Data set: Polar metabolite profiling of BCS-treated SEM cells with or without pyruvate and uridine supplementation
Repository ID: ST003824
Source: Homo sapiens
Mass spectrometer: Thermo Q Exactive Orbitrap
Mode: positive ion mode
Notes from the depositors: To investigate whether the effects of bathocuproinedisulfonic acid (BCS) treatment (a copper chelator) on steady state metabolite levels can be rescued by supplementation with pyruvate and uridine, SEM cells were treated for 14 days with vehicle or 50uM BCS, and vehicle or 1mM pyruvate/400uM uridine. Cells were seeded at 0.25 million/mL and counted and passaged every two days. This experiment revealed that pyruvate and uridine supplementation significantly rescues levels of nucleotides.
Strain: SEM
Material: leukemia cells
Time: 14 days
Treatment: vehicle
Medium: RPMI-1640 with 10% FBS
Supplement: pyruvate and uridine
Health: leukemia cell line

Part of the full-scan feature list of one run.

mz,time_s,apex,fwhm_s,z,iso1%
170.092,458,2.3e6,18,1,8
256.092,458,1.5e6,15,1,12
247.092,458,8.2e5,6,-,-
165.087,458,7.0e5,6,-,-
116.070,466,9.5e6,6,1,5
247.092,466,1.6e6,6,-,-
165.087,466,1.1e6,6,-,-
293.097,466,7.2e5,6,-,-
185.092,466,6.6e5,6,-,-
89.034,471,1.2e6,17,-,-
162.112,472,7.7e6,14,1,8
156.029,474,6.5e5,14,1,6
146.117,477,3.2e6,14,1,7
116.070,480,2.3e7,6,-,-
414.004,480,1.4e7,6,1,15
118.086,480,1.2e7,6,1,5
247.092,480,9.1e6,4,-,-
165.087,480,6.7e6,6,-,-
418.959,480,5.7e6,8,-,-
122.084,480,5.2e6,6,-,-
231.097,480,4.6e6,6,-,-
249.107,480,4.5e6,6,-,-
166.071,480,4.1e6,6,-,-
192.108,480,3.9e6,6,-,-
293.097,480,3.2e6,6,-,-
185.092,480,2.8e6,6,-,-
171.112,480,2.6e6,86,-,-
182.081,480,2.6e6,6,1,8
148.060,480,2.5e6,6,-,-
132.102,480,1.8e6,6,-,-
156.072,480,1.6e6,6,-,-
275.087,480,1.6e6,6,1,10
139.119,480,1.6e6,8,-,-
257.076,480,1.5e6,6,-,-
233.076,480,1.3e6,6,-,-
203.102,480,1.3e6,6,-,-
278.086,480,1.3e6,6,1,11
173.092,480,1.2e6,9,-,-
434.933,480,1.2e6,8,-,-
229.081,480,1.1e6,6,-,-
349.086,480,1.0e6,8,-,-
201.087,480,1.0e6,6,-,-
124.100,480,9.8e5,6,-,-
445.976,480,9.7e5,6,-,-
274.103,480,9.2e5,14,-,-
303.081,480,8.5e5,6,-,-
204.123,480,7.8e5,6,-,-
292.113,480,7.7e5,6,-,-
213.087,480,7.5e5,6,-,-
217.081,480,7.2e5,6,-,-
277.102,480,7.2e5,6,-,-
174.084,480,7.2e5,6,-,-
152.047,480,6.9e5,189,-,-
166.053,486,7.6e6,6,1,6
175.107,486,2.7e6,12,1,8
172.067,487,4.1e6,6,-,-
74.096,487,2.6e6,48,-,-
172.067,490,5.2e6,6,-,-
198.089,490,1.2e6,9,1,6
385.127,492,6.8e5,12,1,16
215.055,496,8.3e5,19,-,-
247.057,498,9.9e6,9,1,7
269.039,498,3.0e6,9,1,7
232.081,498,2.9e6,22,1,10
438.098,498,1.2e6,9,1,15
212.095,499,1.9e7,13,1,7
323.011,499,7.4e6,10,1,7
203.066,499,3.8e6,16,1,7
711.063,499,3.3e6,12,1,7
190.034,499,2.7e6,10,1,6
319.003,499,2.3e6,10,1,9
146.044,499,2.2e6,7,1,4
156.029,499,2.0e6,9,1,7
338.340,499,1.3e6,7,1,25
446.051,499,1.2e6,13,-,-
202.034,499,1.2e6,7,-,-
128.045,499,1.1e6,10,-,-
237.107,499,9.8e5,13,1,8
144.029,499,9.4e5,10,-,-
344.992,499,8.6e5,7,-,-
239.138,499,7.7e5,19,1,15
719.051,499,7.6e5,12,-,-
132.065,499,6.7e5,12,-,-
128.034,499,6.5e5,7,-,-
130.050,499,6.5e5,15,-,-
192.050,501,5.6e7,12,1,7
174.039,501,2.4e7,10,1,6
232.042,501,9.4e6,12,1,7
210.060,501,6.3e6,7,1,7
209.076,501,3.8e6,10,1,7
337.029,501,3.1e6,10,1,16
715.057,501,2.8e6,13,1,7
338.048,501,2.7e6,13,-,-
214.032,501,2.5e6,19,1,6
225.071,501,2.3e6,10,1,7
208.045,501,2.1e6,10,1,8
340.045,501,2.0e6,13,-,-
104.070,501,1.8e6,42,1,4
191.066,501,1.7e6,19,1,6
709.066,501,1.6e6,12,1,8
